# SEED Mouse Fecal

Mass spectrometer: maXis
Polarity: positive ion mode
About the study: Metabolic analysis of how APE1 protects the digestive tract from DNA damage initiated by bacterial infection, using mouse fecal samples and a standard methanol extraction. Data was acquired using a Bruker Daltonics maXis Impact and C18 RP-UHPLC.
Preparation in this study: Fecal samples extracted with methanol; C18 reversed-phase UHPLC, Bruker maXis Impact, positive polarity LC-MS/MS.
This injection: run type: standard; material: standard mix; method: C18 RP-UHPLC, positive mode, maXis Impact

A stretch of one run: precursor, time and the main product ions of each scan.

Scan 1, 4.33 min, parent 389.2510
123.0795 / 5; 140.0682 / 6; 387.2322 / 9; 389.2503 / 100

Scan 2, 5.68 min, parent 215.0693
184.1116 / 100; 196.1106 / 8; 212.1050 / 62; 213.1105 / 11

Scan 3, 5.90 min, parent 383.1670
121.0628 / 21; 123.0419 / 7; 137.0579 / 6; 171.0621 / 62; 173.0756 / 9; 179.0650 / 4; 181.0441 / 4; 209.0759 / 9; 221.1156 / 5; 295.1597 / 5; 381.2603 / 100

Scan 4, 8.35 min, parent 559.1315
121.0619 / 3; 123.0414 / 8; 123.0779 / 3; 139.0724 / 2; 179.0652 / 2; 181.0872 / 5; 183.0622 / 3; 193.0815 / 2; 195.0986 / 4; 197.0764 / 4; 209.0753 / 6; 221.1122 / 3; 223.0904 / 3; 224.0707 / 3; 225.0412 / 2; 235.1276 / 4; 237.1094 / 3; 239.1244 / 2; 251.1202 / 2; 255.1195 / 2; 265.1000 / 3; 311.1447 / 3; 327.1406 / 2; 357.0612 / 4; 501.3884 / 3; 557.2922 / 3; 557.4186 / 3; 559.1304 / 100

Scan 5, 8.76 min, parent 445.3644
97.0636 / 5; 123.0407 / 13; 181.0815 / 5; 184.8878 / 4; 197.0732 / 6; 209.0777 / 4; 211.0903 / 4; 223.0943 / 9; 237.1089 / 7; 255.1189 / 8; 277.1398 / 3; 443.3482 / 9; 445.3638 / 100

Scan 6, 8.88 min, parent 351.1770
179.1017 / 5; 193.0817 / 4; 209.0791 / 7; 221.1148 / 6; 223.0951 / 8; 236.1032 / 5; 237.1099 / 6; 291.1624 / 4; 293.1340 / 8; 349.1822 / 100; 349.2390 / 9; 351.1760 / 12

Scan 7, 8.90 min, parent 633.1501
123.0410 / 8; 137.0575 / 3; 163.0730 / 2; 179.1046 / 3; 181.0837 / 5; 195.0953 / 3; 197.0781 / 2; 205.0836 / 2; 209.0779 / 2; 225.0668 / 2; 226.9510 / 7; 235.1303 / 3; 237.1054 / 4; 237.1428 / 2; 251.1225 / 2; 255.1206 / 2; 271.1167 / 2; 294.8616 / 3; 323.1434 / 2; 329.1562 / 5; 330.1528 / 2; 355.0710 / 2; 358.0692 / 3; 362.8581 / 3; 630.5092 / 3; 631.4627 / 3; 631.5186 / 3; 633.1494 / 100

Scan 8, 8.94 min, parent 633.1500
123.0415 / 18; 137.0589 / 7; 153.0510 / 6; 158.9635 / 7; 179.1025 / 8; 181.0830 / 11; 193.0823 / 7; 195.0963 / 7; 197.0744 / 6; 209.0759 / 7; 211.0896 / 7; 221.1119 / 6; 226.8772 / 8; 226.9495 / 18; 237.1095 / 10; 239.1179 / 7; 251.1250 / 7; 255.1201 / 10; 267.1190 / 7; 283.1140 / 7; 319.2177 / 7; 329.1548 / 12; 341.1614 / 6; 343.0196 / 5; 357.0634 / 5; 631.3228 / 14; 631.4825 / 14; 633.1531 / 100

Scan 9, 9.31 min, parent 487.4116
123.0417 / 9; 137.0573 / 4; 147.0002 / 1; 165.0841 / 1; 177.0903 / 2; 179.0675 / 4; 179.1001 / 1; 181.0826 / 3; 193.0839 / 3; 195.0992 / 4; 197.0762 / 2; 207.1001 / 1; 209.0777 / 4; 221.1120 / 2; 223.0918 / 4; 225.0774 / 1; 228.2291 / 2; 235.1302 / 2; 237.1065 / 2; 239.1259 / 1; 255.1204 / 2; 265.1055 / 2; 301.1408 / 1; 431.3472 / 2; 484.2703 / 1; 485.2994 / 2; 485.3934 / 15; 487.4118 / 100

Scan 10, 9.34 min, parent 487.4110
121.0612 / 2; 123.0418 / 5; 137.0565 / 5; 139.0731 / 2; 158.9651 / 2; 177.0891 / 2; 179.0675 / 4; 181.0853 / 4; 184.8853 / 3; 195.1015 / 3; 197.0786 / 5; 205.0789 / 2; 209.0769 / 5; 210.0844 / 2; 216.9221 / 2; 223.0953 / 3; 235.1305 / 3; 237.1088 / 2; 239.0886 / 2; 255.1260 / 3; 281.1330 / 3; 283.1141 / 4; 354.0728 / 2; 431.3555 / 2; 485.2269 / 2; 485.2784 / 4; 485.3965 / 14; 487.4113 / 100

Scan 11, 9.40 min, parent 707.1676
123.0414 / 7; 137.0577 / 4; 153.0507 / 2; 181.0811 / 4; 193.0798 / 6; 193.1150 / 3; 195.1026 / 3; 197.0780 / 4; 200.9523 / 12; 223.0933 / 3; 226.9539 / 4; 237.1094 / 3; 251.1251 / 3; 253.1065 / 3; 255.1231 / 2; 269.1361 / 3; 283.1110 / 2; 293.1352 / 2; 295.1462 / 3; 309.1310 / 3; 309.1636 / 3; 311.1402 / 4; 329.1544 / 4; 336.9270 / 3; 337.1577 / 2; 705.3730 / 3; 705.4554 / 2; 707.1688 / 100

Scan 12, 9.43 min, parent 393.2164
90.9758 / 8; 123.0425 / 8; 137.0586 / 4; 165.0870 / 7; 179.1058 / 7; 181.0833 / 7; 184.8878 / 8; 185.8856 / 4; 187.0322 / 5; 191.0651 / 8; 205.0842 / 6; 207.0976 / 9; 209.0780 / 13; 221.1170 / 6; 223.0938 / 9; 225.0738 / 5; 235.1265 / 5; 237.1095 / 7; 249.1082 / 5; 303.2262 / 5; 333.1667 / 9; 333.2007 / 6; 335.1802 / 10; 391.1617 / 9; 391.2061 / 14; 391.2508 / 13; 391.3191 / 5; 393.2115 / 100

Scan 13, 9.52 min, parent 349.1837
123.0401 / 2; 179.0691 / 2; 181.0836 / 2; 193.0818 / 2; 209.0805 / 2; 221.1153 / 2; 235.1323 / 3; 291.1170 / 3; 291.1578 / 7; 293.1400 / 3; 347.1872 / 3; 347.2596 / 3; 349.1832 / 100

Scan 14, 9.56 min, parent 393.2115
123.0412 / 4; 137.0561 / 5; 179.0658 / 7; 181.0838 / 5; 193.0856 / 6; 195.1005 / 4; 207.0994 / 5; 221.1147 / 4; 223.0927 / 10; 237.1102 / 5; 253.1053 / 4; 263.1593 / 3; 265.1026 / 4; 275.1639 / 5; 277.1430 / 7; 277.1767 / 6; 291.1901 / 4; 305.1346 / 4; 307.1537 / 4; 307.1834 / 5; 323.1455 / 7; 331.1814 / 3; 333.1683 / 4; 333.1960 / 3; 335.1859 / 5; 391.2005 / 17; 393.2093 / 100

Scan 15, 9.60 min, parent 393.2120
125.0194 / 5; 158.9629 / 7; 163.0701 / 6; 177.0860 / 5; 184.8900 / 5; 191.0276 / 6; 191.0670 / 5; 193.0846 / 8; 205.0828 / 6; 209.0762 / 12; 221.1172 / 4; 223.0927 / 8; 226.9529 / 6; 235.0955 / 4; 265.1009 / 4; 277.1386 / 7; 293.1718 / 4; 317.1706 / 5; 333.1650 / 8; 333.2024 / 10; 333.2738 / 5; 335.1424 / 5; 335.1799 / 7; 335.2262 / 4; 391.2018 / 13; 391.2397 / 12; 391.3103 / 5; 393.2101 / 100

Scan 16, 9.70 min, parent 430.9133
90.9756 / 45; 123.0409 / 27; 137.0558 / 10; 158.9622 / 100; 165.0532 / 6; 179.0662 / 10; 181.0814 / 6; 182.8941 / 5; 183.0620 / 6; 184.8880 / 41; 191.0697 / 6; 195.0992 / 8; 197.0753 / 19; 221.1123 / 6; 223.0905 / 7; 226.9522 / 43; 237.1093 / 10; 252.8792 / 7; 255.1142 / 13; 296.1508 / 6; 365.1444 / 6; 375.2141 / 7; 375.2891 / 8; 429.2206 / 9; 429.2610 / 8; 429.3184 / 17

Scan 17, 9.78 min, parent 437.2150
121.0635 / 27; 123.0412 / 41; 137.0555 / 12; 177.0878 / 14; 181.0818 / 22; 184.8880 / 100; 191.0667 / 15; 193.0821 / 47; 195.0976 / 17; 197.0820 / 12; 209.0748 / 20; 211.0955 / 13; 221.1136 / 13; 223.0937 / 19; 235.1298 / 24; 237.1089 / 15; 251.1248 / 24; 252.8776 / 17; 253.1397 / 17; 277.1385 / 12; 277.1770 / 13; 291.1153 / 14; 307.1481 / 17; 339.1787 / 14; 381.1876 / 12; 435.1891 / 16; 435.2216 / 18; 435.2690 / 12

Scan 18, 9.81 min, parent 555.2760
123.0399 / 100; 137.0581 / 95; 153.0500 / 26; 158.9622 / 32; 163.0732 / 27; 165.0517 / 30; 177.0852 / 26; 179.0682 / 61; 181.0834 / 62; 193.0851 / 61; 195.1002 / 61; 197.0774 / 53; 200.9510 / 29; 209.0780 / 67; 216.9185 / 37; 237.1098 / 74; 239.1245 / 32; 251.1258 / 52; 253.1041 / 49; 255.1188 / 49; 263.1314 / 30; 295.1511 / 29; 309.1661 / 40; 311.1425 / 29; 351.1759 / 28; 553.2860 / 66; 553.3774 / 49; 555.2703 / 34

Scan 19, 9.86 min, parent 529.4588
90.9765 / 4; 121.0604 / 2; 123.0415 / 6; 137.0554 / 3; 158.9634 / 6; 181.0845 / 6; 191.0294 / 2; 195.0994 / 3; 197.0804 / 4; 200.9505 / 3; 207.0994 / 2; 209.0774 / 3; 211.0929 / 1; 221.1135 / 3; 223.0919 / 3; 225.0746 / 1; 226.9525 / 3; 237.1084 / 3; 251.1256 / 3; 253.1080 / 1; 253.1404 / 2; 255.1214 / 2; 267.1164 / 2; 269.1359 / 2; 526.2894 / 3; 527.2722 / 2; 527.4410 / 16; 529.4584 / 100

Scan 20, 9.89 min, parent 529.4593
90.9751 / 3; 123.0407 / 7; 137.0560 / 5; 158.9637 / 7; 179.0650 / 2; 181.0814 / 6; 184.8898 / 2; 193.0824 / 4; 196.1023 / 2; 197.0768 / 5; 200.9519 / 2; 207.0970 / 2; 209.0783 / 5; 211.0930 / 3; 223.0935 / 3; 226.9508 / 3; 235.1308 / 2; 237.1070 / 3; 253.1054 / 2; 253.1362 / 2; 255.1195 / 4; 267.1192 / 3; 281.1350 / 2; 325.1577 / 3; 526.2902 / 3; 527.2583 / 2; 527.4415 / 16; 529.4589 / 100

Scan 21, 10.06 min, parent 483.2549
121.0630 / 9; 123.0417 / 53; 137.0572 / 18; 177.0867 / 14; 179.0676 / 15; 181.0825 / 20; 183.0614 / 14; 193.0824 / 14; 195.0986 / 21; 197.0784 / 11; 207.0994 / 10; 209.0773 / 24; 221.1130 / 17; 223.0931 / 17; 235.1281 / 11; 237.1092 / 29; 249.1097 / 10; 251.1195 / 9; 253.1037 / 14; 255.1191 / 13; 279.1501 / 10; 293.1324 / 9; 295.1515 / 14; 307.1485 / 8; 309.1638 / 9; 351.1784 / 14; 481.2616 / 100; 483.2584 / 26

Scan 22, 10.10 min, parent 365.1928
90.9763 / 100; 121.0627 / 8; 123.0400 / 23; 137.0565 / 7; 158.9622 / 49; 165.0500 / 8; 179.0662 / 11; 179.1023 / 11; 181.0815 / 14; 184.8890 / 30; 191.0668 / 11; 193.0826 / 10; 195.0961 / 15; 197.0734 / 7; 207.0983 / 9; 209.0753 / 14; 226.9493 / 17; 235.1310 / 9; 237.1064 / 18; 305.1412 / 7; 305.2063 / 10; 307.1551 / 8; 307.1834 / 9; 309.1669 / 13; 363.1710 / 21; 363.2106 / 18; 363.2477 / 9; 365.1905 / 41

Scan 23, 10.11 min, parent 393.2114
120.9880 / 3; 121.0619 / 3; 123.0403 / 5; 158.9640 / 3; 163.0761 / 3; 165.0870 / 3; 166.0610 / 3; 191.0629 / 4; 193.0836 / 8; 205.0820 / 4; 209.0745 / 6; 221.1143 / 5; 223.0928 / 5; 237.1072 / 3; 249.1089 / 4; 265.1064 / 6; 277.1694 / 4; 281.1352 / 3; 307.1475 / 3; 319.1905 / 5; 333.1656 / 5; 335.1449 / 6; 335.1799 / 5; 335.2175 / 5; 391.2039 / 8; 391.2464 / 12; 391.3191 / 4; 393.2099 / 100

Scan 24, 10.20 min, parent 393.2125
123.0417 / 7; 125.0206 / 3; 158.9600 / 3; 179.0698 / 3; 181.0828 / 4; 191.0668 / 3; 193.0811 / 5; 205.0820 / 3; 207.0975 / 3; 209.0806 / 6; 219.1000 / 3; 221.0749 / 3; 221.1159 / 7; 223.0930 / 10; 235.1289 / 3; 237.1080 / 3; 249.1124 / 3; 261.1444 / 3; 277.1766 / 3; 279.1537 / 3; 333.1691 / 3; 335.1545 / 3; 335.1836 / 4; 391.2038 / 8; 391.2489 / 7; 391.2840 / 4; 391.3178 / 3; 393.2091 / 100

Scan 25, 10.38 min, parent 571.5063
123.0402 / 8; 137.0559 / 5; 158.9623 / 2; 163.0698 / 2; 181.0826 / 6; 183.0629 / 2; 193.0842 / 2; 195.0975 / 4; 197.0779 / 4; 200.9504 / 4; 209.0767 / 4; 211.0927 / 3; 221.1144 / 2; 237.1081 / 3; 239.0884 / 2; 239.1237 / 3; 251.1246 / 3; 253.1057 / 3; 253.1385 / 4; 255.1205 / 2; 267.1203 / 3; 293.1389 / 2; 295.1517 / 4; 325.1618 / 2; 329.1544 / 3; 569.3118 / 8; 569.4923 / 7; 571.5064 / 100

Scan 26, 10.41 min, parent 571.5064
121.0630 / 3; 123.0406 / 12; 137.0563 / 6; 165.0509 / 3; 181.0821 / 8; 183.0615 / 4; 195.0974 / 6; 197.0786 / 5; 200.9492 / 5; 209.0763 / 4; 211.0954 / 2; 223.0917 / 4; 237.1095 / 5; 239.0847 / 3; 251.1232 / 4; 253.1046 / 3; 253.1360 / 3; 255.1169 / 4; 267.1185 / 4; 295.1505 / 4; 309.1696 / 3; 311.1479 / 4; 313.1590 / 3; 329.1579 / 3; 369.1880 / 3; 569.3071 / 11; 569.4921 / 19; 571.5057 / 100

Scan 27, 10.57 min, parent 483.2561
121.0627 / 15; 123.0416 / 71; 137.0566 / 24; 163.0723 / 12; 164.0785 / 15; 165.0881 / 18; 177.0867 / 20; 179.0659 / 20; 181.0824 / 49; 183.0645 / 20; 193.0828 / 31; 195.0989 / 37; 197.0760 / 22; 205.0794 / 13; 207.0954 / 13; 209.0763 / 38; 221.1138 / 16; 223.0955 / 14; 235.1285 / 36; 237.1071 / 31; 251.1216 / 18; 253.1017 / 19; 293.1358 / 12; 295.1501 / 20; 309.1676 / 13; 353.1939 / 14; 481.2631 / 100; 483.2605 / 23

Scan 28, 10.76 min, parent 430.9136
90.9767 / 78; 123.0408 / 25; 137.0560 / 14; 155.0677 / 7; 158.9627 / 100; 163.0683 / 9; 164.0808 / 6; 177.0898 / 6; 179.0668 / 12; 181.0828 / 13; 193.0821 / 6; 195.0981 / 7; 197.0800 / 12; 209.0743 / 12; 211.0945 / 7; 223.0913 / 10; 224.0966 / 8; 225.0771 / 6; 226.9507 / 37; 239.1277 / 6; 255.1211 / 7; 283.1177 / 7; 295.1093 / 10; 373.2367 / 6; 375.2171 / 6; 375.3176 / 10; 429.2527 / 8; 429.3148 / 19

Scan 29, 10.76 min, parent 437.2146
123.0404 / 100; 137.0553 / 45; 165.0507 / 33; 177.0870 / 42; 179.0661 / 34; 181.0835 / 54; 183.0629 / 23; 184.8883 / 27; 191.0667 / 33; 193.0836 / 100; 195.0973 / 28; 197.0806 / 36; 209.0770 / 52; 221.0789 / 38; 223.0936 / 46; 235.1290 / 32; 237.1084 / 45; 249.1085 / 38; 251.0880 / 23; 251.1262 / 35; 253.1028 / 29; 277.1393 / 23; 293.1364 / 26; 307.1491 / 23; 379.1656 / 26; 435.2002 / 62; 435.2328 / 48; 435.3108 / 45

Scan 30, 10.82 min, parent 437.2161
123.0404 / 100; 137.0560 / 37; 165.0499 / 25; 177.0887 / 27; 179.0670 / 33; 181.0836 / 30; 193.0832 / 65; 195.0985 / 51; 197.0778 / 33; 209.0760 / 83; 221.1118 / 25; 223.0914 / 51; 235.1309 / 30; 237.1074 / 36; 239.0883 / 28; 251.0899 / 30; 251.1246 / 76; 253.1442 / 24; 267.1200 / 47; 295.1494 / 33; 307.1502 / 61; 323.1436 / 25; 351.1743 / 25; 377.2671 / 24; 435.1692 / 24; 435.2274 / 63; 435.2724 / 42; 435.3050 / 39

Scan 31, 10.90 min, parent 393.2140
103.0108 / 4; 111.0784 / 3; 123.0404 / 13; 132.9866 / 4; 147.0398 / 4; 149.0555 / 4; 163.0717 / 4; 165.0862 / 3; 177.0875 / 3; 179.1043 / 3; 181.0852 / 3; 191.0264 / 7; 191.0650 / 3; 193.0829 / 7; 207.0992 / 5; 209.0779 / 11; 223.0946 / 10; 235.1271 / 4; 249.1428 / 3; 251.1251 / 5; 277.1008 / 3; 277.1755 / 3; 333.2000 / 6; 335.1460 / 4; 335.1781 / 7; 391.2026 / 12; 391.2413 / 12; 393.2089 / 100

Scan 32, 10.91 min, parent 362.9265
90.9763 / 100; 123.0413 / 10; 158.9618 / 33; 177.0914 / 8; 179.0681 / 10; 191.0682 / 13; 193.0811 / 24; 197.0784 / 8; 209.0788 / 11; 221.0744 / 6; 223.0898 / 6; 226.9503 / 37; 235.0933 / 9; 237.1085 / 11; 249.1102 / 8; 251.0883 / 12; 291.1580 / 7; 293.1335 / 6; 295.1151 / 17; 305.1347 / 6; 305.1728 / 12; 307.1174 / 8; 307.1476 / 11; 347.1836 / 6; 361.1548 / 16; 361.1941 / 14; 361.2310 / 22; 361.2686 / 38

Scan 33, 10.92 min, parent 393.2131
123.0401 / 6; 158.9616 / 3; 177.0883 / 3; 179.0656 / 7; 179.1047 / 4; 181.0825 / 3; 191.0275 / 6; 191.0665 / 5; 193.0835 / 7; 205.0812 / 6; 207.1005 / 4; 209.0773 / 6; 221.1152 / 3; 223.0921 / 8; 237.1066 / 8; 263.1610 / 4; 279.1609 / 3; 291.1552 / 4; 305.1726 / 6; 333.1276 / 4; 333.1641 / 5; 333.1969 / 4; 335.1840 / 11; 390.3044 / 4; 391.2028 / 10; 391.2446 / 15; 391.3177 / 4; 393.2081 / 100

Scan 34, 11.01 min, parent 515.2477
121.0617 / 17; 123.0408 / 100; 137.0570 / 47; 165.0495 / 19; 179.0668 / 23; 181.0848 / 36; 183.0611 / 20; 193.0825 / 24; 195.1003 / 37; 197.0784 / 51; 209.0768 / 28; 221.1132 / 18; 223.0918 / 24; 235.1284 / 20; 237.1080 / 33; 239.1225 / 19; 251.0861 / 17; 253.1058 / 21; 253.1442 / 15; 255.1216 / 38; 256.2607 / 29; 267.1214 / 17; 283.2614 / 28; 311.1460 / 19; 329.1554 / 17; 512.5020 / 28; 513.2653 / 18; 513.5056 / 18

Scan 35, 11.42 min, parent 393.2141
123.0413 / 18; 137.0559 / 5; 163.0709 / 5; 165.0859 / 6; 179.0672 / 8; 179.1026 / 8; 181.0819 / 8; 191.0660 / 8; 195.0995 / 8; 205.0840 / 7; 209.0776 / 8; 223.0953 / 13; 233.1136 / 5; 235.1311 / 6; 237.1084 / 8; 249.1093 / 7; 253.1442 / 6; 305.2083 / 6; 325.1584 / 6; 333.1708 / 10; 333.1996 / 7; 335.1841 / 9; 335.2202 / 6; 390.2520 / 5; 391.2128 / 17; 391.2389 / 18; 391.3114 / 5; 393.2086 / 100

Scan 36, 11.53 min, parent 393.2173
123.0410 / 61; 163.0740 / 39; 165.0552 / 22; 179.0671 / 35; 181.0823 / 27; 191.0680 / 35; 193.0820 / 79; 205.0849 / 34; 209.0757 / 53; 221.1118 / 20; 223.0911 / 50; 235.0936 / 27; 235.1237 / 30; 237.1074 / 31; 249.1108 / 27; 251.1279 / 25; 265.1045 / 27; 277.1423 / 32; 279.1559 / 21; 307.1537 / 24; 319.1871 / 36; 323.1484 / 31; 333.1708 / 31; 333.2072 / 43; 335.1436 / 30; 335.1850 / 43; 391.2004 / 100; 391.2486 / 48

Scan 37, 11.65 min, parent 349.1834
123.0421 / 2; 132.9860 / 2; 165.0490 / 3; 179.0691 / 1; 181.0819 / 2; 191.0693 / 2; 193.0815 / 2; 207.1335 / 1; 209.0756 / 2; 211.0939 / 2; 221.1149 / 2; 223.0921 / 2; 233.0769 / 2; 235.0921 / 3; 235.1310 / 1; 237.1092 / 3; 261.1468 / 2; 263.1237 / 2; 275.1678 / 2; 289.1433 / 2; 291.1197 / 5; 291.1558 / 5; 291.2262 / 2; 293.1362 / 8; 347.1740 / 6; 347.2145 / 5; 347.2552 / 4; 349.1833 / 100

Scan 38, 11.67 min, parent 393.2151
123.0394 / 73; 153.0507 / 25; 163.0694 / 52; 181.0852 / 26; 191.0267 / 27; 191.0662 / 64; 193.0830 / 88; 207.0957 / 29; 207.1337 / 39; 209.0740 / 57; 219.0971 / 33; 221.1134 / 47; 235.1355 / 38; 237.1081 / 47; 251.1231 / 42; 267.1181 / 31; 277.1358 / 37; 279.1574 / 26; 303.2266 / 32; 307.1486 / 27; 333.1683 / 63; 334.1729 / 26; 335.1476 / 35; 335.1808 / 70; 391.1719 / 29; 391.2057 / 100; 391.2415 / 98; 391.3039 / 36

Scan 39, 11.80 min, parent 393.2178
90.9770 / 57; 123.0415 / 77; 158.9616 / 32; 165.0872 / 31; 179.0669 / 29; 181.0823 / 34; 191.0692 / 39; 193.0827 / 84; 205.0824 / 56; 207.0969 / 26; 207.1350 / 30; 209.0780 / 54; 221.1146 / 45; 223.0930 / 88; 235.0953 / 28; 235.1293 / 47; 237.1077 / 25; 247.1666 / 34; 251.1276 / 28; 261.1474 / 30; 263.1208 / 27; 265.1006 / 32; 277.1409 / 39; 277.1756 / 50; 333.2006 / 27; 335.1839 / 62; 391.2068 / 100; 391.2478 / 83

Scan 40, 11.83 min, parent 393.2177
123.0415 / 58; 163.0750 / 26; 177.0859 / 42; 179.1063 / 23; 181.0821 / 35; 191.0284 / 30; 193.0828 / 55; 205.0818 / 50; 207.0968 / 36; 209.0764 / 56; 223.0933 / 49; 235.0936 / 32; 237.1105 / 29; 249.1132 / 29; 265.1002 / 31; 267.1168 / 21; 279.1551 / 32; 305.2070 / 25; 319.1893 / 21; 331.1837 / 22; 333.1711 / 41; 333.2011 / 54; 335.1822 / 37; 335.2133 / 24; 337.1672 / 27; 391.1765 / 49; 391.2086 / 66; 391.2457 / 100

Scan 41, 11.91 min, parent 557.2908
121.0614 / 17; 123.0411 / 100; 137.0552 / 37; 163.0717 / 18; 177.0874 / 22; 179.0652 / 33; 179.1034 / 21; 181.0814 / 58; 195.0969 / 42; 197.0781 / 60; 209.0782 / 39; 211.0936 / 21; 223.0931 / 37; 235.1282 / 26; 237.1096 / 54; 239.1235 / 17; 251.1243 / 52; 253.1021 / 26; 253.1381 / 23; 255.1199 / 38; 295.1494 / 23; 309.1675 / 25; 311.1427 / 24; 313.1600 / 20; 329.1558 / 17; 425.2112 / 17; 554.3701 / 47; 555.2960 / 34

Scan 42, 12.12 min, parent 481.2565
121.0617 / 4; 123.0405 / 13; 137.0560 / 4; 165.0519 / 3; 165.0889 / 2; 177.0868 / 3; 179.0675 / 6; 181.0837 / 6; 193.0819 / 5; 195.0948 / 4; 197.0763 / 3; 207.0975 / 3; 221.1118 / 3; 223.0940 / 5; 235.1300 / 3; 237.1085 / 9; 251.0905 / 3; 251.1250 / 3; 277.1407 / 3; 291.1533 / 3; 293.1341 / 3; 295.1484 / 4; 307.1536 / 3; 349.1848 / 3; 351.1413 / 3; 351.1744 / 3; 479.2513 / 8; 481.2612 / 100

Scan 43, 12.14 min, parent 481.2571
121.0618 / 4; 123.0407 / 11; 137.0567 / 7; 165.0501 / 3; 177.0884 / 5; 179.0658 / 6; 181.0809 / 7; 183.0595 / 3; 193.0829 / 5; 197.0754 / 4; 209.0750 / 4; 221.1157 / 4; 223.0931 / 4; 235.1305 / 5; 237.1089 / 11; 249.1118 / 4; 253.1030 / 3; 253.1408 / 3; 267.1190 / 4; 277.1409 / 5; 279.1585 / 3; 291.1554 / 3; 293.1337 / 3; 295.1524 / 4; 307.1518 / 3; 349.1865 / 3; 479.2450 / 8; 481.2617 / 100
